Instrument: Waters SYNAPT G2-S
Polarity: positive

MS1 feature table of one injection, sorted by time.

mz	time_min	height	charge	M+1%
261.1937	24.27	2.6e2	-	-
829.6622	24.27	2.4e2	-	-
517.3499	24.35	4.9e2	-	-
209.0135	24.35	4.5e2	-	-
365.1337	24.35	3.3e2	-	-
652.4047	24.41	3.8e2	-	-
337.1021	24.41	3.2e2	-	-
298.3473	24.41	3.1e2	-	-
252.1696	24.49	3.7e2	-	-
234.0814	24.49	3.2e2	-	-
294.9286	24.49	3.0e2	-	-
393.2958	24.49	2.4e2	-	-
366.1593	24.54	7.1e2	-	-
328.2098	24.54	5.1e2	-	-
835.7453	24.54	3.8e2	-	-
165.1389	24.54	2.8e2	-	-
